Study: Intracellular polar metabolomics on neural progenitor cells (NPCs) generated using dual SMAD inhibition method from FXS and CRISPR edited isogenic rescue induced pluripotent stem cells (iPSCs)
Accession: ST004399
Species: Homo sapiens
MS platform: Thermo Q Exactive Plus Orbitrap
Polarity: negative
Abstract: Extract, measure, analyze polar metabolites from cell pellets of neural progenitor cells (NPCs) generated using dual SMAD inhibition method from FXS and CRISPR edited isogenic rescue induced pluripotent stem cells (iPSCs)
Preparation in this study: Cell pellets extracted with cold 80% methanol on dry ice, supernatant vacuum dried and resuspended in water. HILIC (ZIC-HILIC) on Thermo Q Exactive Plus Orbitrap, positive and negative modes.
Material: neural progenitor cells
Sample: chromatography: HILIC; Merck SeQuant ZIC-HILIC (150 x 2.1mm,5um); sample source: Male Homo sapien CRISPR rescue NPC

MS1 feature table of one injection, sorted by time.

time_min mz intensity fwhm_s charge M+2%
9.92 189.077 3.4e5 13 - -
9.92 119.024 3.1e5 9 - -
9.92 328.937 2.3e5 9 - -
9.92 138.066 2.2e5 19 - -
9.92 123.019 2.1e5 9 - -
9.92 116.024 2.0e5 19 - -
9.92 158.046 2.0e5 13 - -
9.92 150.030 1.8e5 9 - -
9.92 161.082 1.7e5 10 - -
9.92 94.003 1.7e5 7 - -
9.92 120.019 1.6e5 16 - -
9.92 119.060 1.6e5 13 - -
9.92 152.045 1.5e5 9 - -
9.92 108.055 1.5e5 9 - -
9.92 146.054 1.4e5 7 - -
9.92 200.057 1.4e5 14 - -
9.92 96.055 1.2e5 16 - -
9.92 421.066 1.2e5 10 - -
9.92 166.061 1.1e5 13 - -
9.92 95.060 1.0e5 29 - -
9.92 137.071 1.0e5 27 - -
9.92 565.085 1.6e5 13 - -
9.94 282.020 2.3e5 13 - -
9.94 230.104 8.5e4 11 - -
9.96 74.992 6.2e5 11 - -
9.96 96.976 3.7e5 6 - -
9.96 723.913 1.4e5 11 - -
9.96 76.990 1.2e5 34 - -
9.96 156.066 9.6e4 14 - -
9.96 128.932 9.3e4 9 - -
9.96 124.006 9.1e4 13 - -
9.96 577.447 8.8e4 13 - -
9.97 643.026 2.5e5 10 1 12
9.97 546.504 1.7e5 9 2 -
9.97 312.464 1.5e5 9 2 -
9.99 108.019 5.1e5 13 - -
9.99 264.474 4.7e5 11 - -
9.99 392.904 3.6e5 11 - -
9.99 547.967 3.0e5 10 1 -
9.99 323.029 1.6e5 13 - -
9.99 111.055 1.6e5 24 - -
9.99 154.086 1.1e5 21 - -
9.99 267.066 8.8e4 23 - -
9.99 516.973 8.5e5 9 2 -
9.99 272.000 1.4e5 10 - -
9.99 561.946 9.0e4 10 - -
10.01 122.024 4.5e5 105 - -
10.01 528.459 2.3e5 9 - -
10.01 97.039 1.9e5 27 - -
10.01 627.934 1.9e5 13 1 -
10.01 122.060 1.5e5 26 - -
10.01 147.030 1.5e5 13 - -
10.01 576.946 1.3e5 10 1 -
10.01 317.099 1.3e5 10 - -
10.01 543.935 1.1e5 9 - -
10.01 152.071 1.0e5 29 - -
10.01 204.066 1.0e5 14 - -
10.01 181.537 9.5e4 7 - -
10.01 164.071 9.2e4 13 - -
10.01 565.956 2.4e5 11 1 -
10.01 549.940 1.1e5 17 - -
10.03 74.992 7.0e5 14 - -
10.03 90.970 5.9e5 56 - -
10.03 134.041 3.2e5 17 - -
10.03 134.051 2.8e5 14 - -
10.03 573.964 2.4e5 11 1 -
10.03 138.055 1.9e5 40 - -
10.03 289.115 1.8e5 10 - -
10.03 151.039 1.6e5 19 - -
10.03 462.060 1.3e5 11 - -
10.03 480.972 1.2e5 9 - -
10.03 134.096 1.2e5 29 - -
10.03 75.993 1.1e5 11 - -
10.03 205.050 9.5e4 10 - -
10.03 185.111 8.7e4 13 - -
10.04 272.089 3.4e5 9 1 -
10.04 504.016 1.0e5 10 - -
10.04 505.958 9.1e4 16 - -
10.04 308.978 8.7e4 11 - -
10.06 71.012 6.1e5 20 - -
10.06 211.001 9.4e4 6 - -
10.06 536.069 1.9e5 13 1 -
10.06 583.966 9.6e4 16 - -
10.08 189.051 1.8e5 17 - -
10.08 209.056 1.2e5 10 - -
10.08 133.996 1.2e5 23 - -
10.08 208.061 9.2e4 10 - -
10.08 375.846 8.7e4 25 - -
10.08 137.060 8.5e4 10 - -
10.11 134.041 3.5e5 11 - -
10.11 161.008 2.5e5 14 - -
10.11 316.877 1.5e5 24 - -
10.11 200.094 1.1e5 11 - -
10.11 182.996 9.2e4 11 - -
10.11 207.066 8.8e4 14 - -
10.11 161.037 8.3e4 26 - -
10.11 262.963 8.2e5 16 - -
10.11 374.847 5.9e5 25 - -
10.11 296.959 2.1e5 9 - -
10.11 314.970 1.7e5 7 - -
10.13 332.980 2.1e5 7 - -
10.13 434.814 1.4e5 26 1 -
10.13 193.035 9.6e4 10 - -
10.13 342.929 9.4e4 10 - -
10.13 100.984 9.4e4 36 - -
10.13 127.003 8.8e4 13 - -
10.15 106.980 2.9e5 56 - -
10.15 134.051 2.8e5 23 - -
10.15 241.012 1.1e5 21 - -
10.15 139.937 1.0e5 9 - -
10.15 337.000 8.8e4 13 - -
10.15 162.055 8.7e4 6 - -
10.15 124.016 8.5e4 7 - -
10.15 357.000 8.4e4 10 - -
10.15 103.998 8.2e4 7 - -
10.16 416.966 1.1e5 10 - -
10.16 346.056 1.0e5 25 - -
10.18 259.022 8.8e5 11 1 -
10.18 152.001 6.9e5 26 - -
10.18 166.017 1.6e5 17 - -
10.18 110.974 1.4e5 76 - -
10.18 200.057 1.3e5 10 - -
10.18 140.071 1.1e5 16 - -
10.20 444.020 3.4e5 11 - -
10.20 563.114 2.6e5 9 1 -
10.20 345.040 1.7e5 10 - -
10.20 164.950 8.7e4 10 - -
10.20 154.086 8.2e4 10 - -
10.21 425.006 2.3e5 11 - -
10.21 363.050 1.3e5 10 - -
10.21 445.015 1.0e5 11 - -
10.21 226.035 9.1e4 11 - -
10.21 630.279 8.5e4 13 1 -
10.22 615.260 2.6e5 13 1 11
10.22 119.024 2.2e5 13 - -
10.22 539.005 1.9e5 12 1 -
10.22 162.955 1.9e5 16 - -
10.22 123.019 1.3e5 6 - -
10.22 155.045 1.1e5 23 - -
10.22 111.055 1.1e5 21 - -
10.22 146.024 1.1e5 36 - -
10.22 182.046 9.2e4 7 - -
10.22 288.959 8.5e4 14 - -
10.23 502.984 2.9e5 13 1 -
10.23 643.291 1.2e5 14 1 -
10.23 384.886 1.1e5 15 - -
10.23 425.081 1.0e5 11 - -
10.25 146.045 5.5e5 33 - -
10.25 71.012 5.5e5 10 - -
10.25 96.008 3.8e5 10 - -
10.25 607.175 3.7e5 8 1 6
10.25 306.908 2.7e5 14 - -
10.25 135.055 1.8e5 17 - -
10.25 520.994 1.8e5 11 1 -
10.25 130.034 1.7e5 7 - -
10.25 421.066 1.7e5 15 1 -
10.25 324.919 1.5e5 16 - -
10.25 241.083 1.4e5 15 - -
10.25 381.061 1.2e5 11 - -
10.25 204.088 1.2e5 6 - -
10.25 601.244 1.2e5 16 1 -
10.25 467.047 1.0e5 10 - -
10.25 103.002 9.6e4 11 - -
10.25 170.045 9.4e4 9 - -
10.25 174.954 9.2e4 9 - -
10.25 170.081 8.6e4 16 - -
10.25 479.038 8.6e4 11 - -
10.25 513.022 1.5e5 9 1 -
10.27 629.276 2.7e5 14 - -
10.27 304.919 1.8e5 16 - -
10.27 370.979 1.5e5 9 - -
10.27 122.043 8.6e4 10 - -
10.30 340.940 4.3e5 21 - -
10.30 165.018 1.3e5 44 - -
10.32 134.041 3.2e5 13 - -
10.32 156.066 8.7e4 30 - -
10.32 366.937 9.4e4 17 - -
10.34 142.050 7.9e5 23 - -
10.34 134.053 2.4e5 7 - -
10.34 330.960 1.0e5 10 - -
10.34 81.033 9.7e4 10 - -
10.37 252.983 2.8e5 10 - -
10.37 418.918 1.6e5 20 1 -
10.37 326.188 1.4e5 50 - -
10.37 171.077 1.1e5 61 - -
10.37 402.011 1.0e5 11 - -
10.37 103.998 8.8e4 9 - -
10.37 154.086 8.6e4 19 - -
10.37 174.040 8.2e4 13 - -
10.39 96.959 6.7e5 7 - -
10.39 440.133 2.0e5 11 - -
10.39 139.937 1.4e5 19 - -
10.42 137.939 8.7e5 31 - -
10.42 134.051 3.0e5 11 - -
10.42 468.846 1.1e5 16 - -
10.42 134.061 1.1e5 10 - -
10.42 744.084 1.0e5 7 - -
10.42 111.044 9.8e4 13 - -
10.42 185.111 9.3e4 11 - -
10.44 393.073 4.7e5 9 1 -
10.44 194.905 3.7e5 47 - -
10.44 297.153 3.3e5 36 1 -
10.44 254.921 2.9e5 16 - -
10.44 139.006 2.7e5 52 - -
10.44 175.946 2.6e5 31 - -
10.44 265.148 2.2e5 57 - -
10.44 371.538 1.9e5 9 2 -
10.44 236.988 1.4e5 36 - -
10.44 174.066 1.3e5 9 - -
10.44 307.080 1.2e5 36 - -
10.44 120.019 1.2e5 7 - -
10.44 176.950 1.1e5 16 - -
10.44 199.061 1.0e5 10 - -
10.44 123.019 9.8e4 9 - -
10.44 109.941 9.6e4 24 - -
10.44 183.066 9.6e4 10 - -
10.44 504.867 9.3e4 16 - -
10.44 204.088 8.8e4 6 - -
10.44 294.881 7.7e5 17 - -
10.44 390.869 6.4e5 16 1 -
10.44 408.879 4.0e5 16 1 -
10.44 339.200 3.1e5 46 1 -
10.44 236.910 2.9e5 17 - -
10.44 348.912 2.6e5 21 1 -
10.44 450.835 1.1e5 16 - -
10.44 535.085 8.6e4 13 2 -
10.46 311.169 7.9e5 50 1 -
10.46 325.184 7.3e5 50 - -
10.46 372.858 4.9e5 17 1 -
10.46 253.924 3.7e5 18 1 -
10.46 176.943 2.0e5 21 - -
10.46 138.066 1.4e5 9 - -
10.46 116.024 1.3e5 9 - -
10.46 295.880 1.2e5 15 - -
10.46 122.060 1.2e5 37 - -
10.46 133.997 1.1e5 52 - -
10.46 499.150 1.1e5 33 1 -
10.46 432.825 1.0e5 17 1 -
10.46 128.932 1.0e5 29 - -
10.49 313.891 4.0e5 17 1 6
10.49 230.068 2.0e5 19 - -
10.49 248.080 1.6e5 14 2 -
10.49 135.055 1.6e5 9 - -
10.49 150.030 1.5e5 6 - -
10.49 135.011 1.3e5 53 - -
10.49 216.928 1.3e5 26 - -
10.49 122.975 1.2e5 17 - -
10.49 137.071 1.2e5 43 - -
10.49 166.061 1.1e5 10 - -
10.49 127.003 1.1e5 19 - -
10.49 485.134 9.8e4 33 1 -
10.49 190.050 9.4e4 19 - -
10.49 203.056 9.3e4 10 - -
10.49 153.066 8.8e4 17 - -
10.49 314.888 2.2e5 21 - -
10.49 426.890 1.8e5 17 - -
10.49 486.857 1.5e5 16 - -
10.49 229.046 1.1e5 10 - -
10.49 247.057 9.5e4 11 - -
10.51 95.979 8.8e5 57 - -
10.51 235.913 4.2e5 19 - -
10.51 134.040 2.9e5 6 - -
10.51 100.984 1.2e5 6 - -
10.53 338.067 4.9e5 9 1 5
10.53 174.954 2.5e5 32 - -
10.53 238.128 8.6e4 37 - -
10.56 209.030 3.9e5 27 - -
10.56 208.934 3.3e5 24 - -
10.56 189.003 1.3e5 14 - -
10.56 124.006 8.8e4 10 - -
10.56 237.027 9.4e4 10 - -
10.56 314.958 9.2e4 14 - -
10.58 410.946 6.4e5 14 1 6
10.58 232.924 4.9e5 25 - -
10.58 173.957 3.3e5 30 - -
10.58 165.040 2.0e5 17 - -
10.58 488.924 1.8e5 13 - -
10.58 210.931 1.4e5 23 - -
10.58 205.035 1.4e5 13 - -
10.58 259.013 1.3e5 32 - -
10.58 218.012 9.6e4 11 - -
10.61 170.996 4.7e5 73 - -
10.61 134.030 1.2e5 6 - -
10.61 143.070 1.0e5 30 - -
10.61 103.998 9.4e4 16 - -
10.61 134.061 8.5e4 6 - -
10.61 237.091 1.7e5 33 - -
10.63 156.935 5.3e5 13 - -
10.63 134.035 4.9e5 20 - -
10.63 400.907 2.6e5 11 - -
10.63 135.054 2.1e5 7 - -
10.63 116.927 2.1e5 33 - -
10.63 177.077 1.8e5 7 - -
10.63 155.946 1.4e5 29 - -
10.63 164.046 1.3e5 9 - -
10.63 156.943 1.0e5 16 - -
10.63 323.929 9.5e4 13 - -
10.63 164.071 8.4e4 6 - -
10.63 246.949 8.3e4 11 - -
10.65 123.019 1.3e5 6 - -
10.65 76.003 1.3e5 6 - -
10.65 138.030 1.1e5 9 - -
10.65 233.924 1.1e5 21 - -
10.65 146.024 1.0e5 17 - -
10.65 170.081 9.6e4 49 - -
10.65 245.952 9.5e4 10 - -
10.65 133.059 9.3e4 6 - -
10.65 100.984 9.2e4 10 - -
10.65 185.082 8.9e4 6 - -
10.66 478.885 8.3e4 13 - -
10.68 118.040 7.0e5 20 - -
10.68 148.964 5.8e5 11 - -
10.68 159.067 4.5e5 7 - -
10.68 147.067 3.4e5 10 - -
10.68 107.043 2.7e5 17 - -
10.68 144.056 2.2e5 11 - -
10.68 146.071 1.7e5 17 - -
10.68 318.094 1.6e5 10 - -
10.68 183.067 1.6e5 10 - -
10.68 200.057 1.6e5 7 - -
10.68 200.093 1.5e5 6 - -
10.68 201.078 1.5e5 17 - -
10.68 116.024 1.4e5 6 - -
10.68 158.071 1.2e5 19 - -
10.68 203.093 1.1e5 7 - -
10.68 140.071 1.1e5 37 - -
10.68 212.093 1.1e5 10 - -
10.68 204.088 1.1e5 7 - -
10.68 204.066 9.5e4 13 - -
10.68 193.035 9.4e4 21 - -
10.68 223.073 9.3e4 10 - -
10.68 588.076 2.7e5 11 - -
10.70 288.950 3.2e5 10 - -
10.70 94.992 2.0e5 47 - -
10.70 262.953 1.4e5 7 - -
10.70 418.907 1.2e5 7 1 -
10.70 157.030 1.0e5 16 - -
10.70 228.921 9.8e4 9 - -
10.73 275.089 6.2e5 9 1 -
10.73 228.051 4.6e5 10 1 -
10.73 192.087 3.2e5 30 - -
10.73 134.041 3.0e5 9 - -
10.73 340.931 2.6e5 10 1 -
10.73 94.976 1.3e5 6 - -
10.73 142.980 9.5e4 6 - -
10.73 185.111 8.6e4 36 - -
10.75 310.902 2.2e5 9 - -
10.75 231.051 1.4e5 9 - -
10.75 157.086 9.7e4 19 - -
10.75 139.003 8.4e4 19 - -
10.75 292.892 2.9e5 21 - -
10.75 667.065 9.7e4 14 - -
10.77 406.903 4.4e5 27 1 15
10.77 135.970 1.5e5 70 - -
10.77 203.056 1.4e5 20 - -
10.77 484.880 1.3e5 26 1 14
10.77 633.129 1.2e5 10 - -
10.77 171.077 1.1e5 13 - -
10.78 305.069 6.5e5 10 2 -
10.78 275.018 2.6e5 10 - -
10.80 134.051 2.7e5 21 - -
10.80 185.056 1.1e5 6 - -
10.80 304.079 1.0e5 9 - -
10.80 117.045 9.9e4 6 - -
10.80 190.050 9.4e4 13 - -
10.80 134.061 8.9e4 13 - -
10.82 130.040 8.5e5 11 - -
10.82 171.067 8.3e5 11 - -
10.82 90.008 7.7e5 11 - -
10.82 175.062 5.5e5 11 - -
10.82 71.012 5.0e5 33 - -
10.82 93.008 4.3e5 11 - -
10.82 189.078 4.3e5 11 - -
10.82 173.046 3.3e5 11 - -
10.82 144.056 3.2e5 10 - -
10.82 177.077 3.2e5 11 - -
10.82 116.024 2.6e5 10 - -
10.82 133.040 2.6e5 11 - -
10.82 138.969 2.4e5 11 - -
10.82 164.046 2.3e5 10 - -
10.82 174.066 2.2e5 10 - -
10.82 188.057 1.9e5 11 - -
10.82 152.046 1.9e5 7 - -
10.82 178.061 1.8e5 11 - -
10.82 191.057 1.7e5 11 - -
10.82 79.956 1.6e5 11 - -
10.82 404.044 1.2e5 9 - -
10.82 161.082 1.2e5 10 - -
10.82 204.088 1.1e5 9 - -
10.82 165.077 1.1e5 6 - -
10.82 153.066 1.1e5 11 - -
10.82 185.046 9.5e4 6 - -
10.82 195.077 8.9e4 21 - -
10.82 219.051 8.4e4 10 - -
10.83 348.903 8.4e5 7 1 14
10.85 82.028 8.2e5 13 - -
10.85 108.019 6.3e5 9 - -
10.85 107.024 6.2e5 9 - -
10.85 270.925 6.0e5 6 - -
10.85 81.044 5.9e5 10 - -
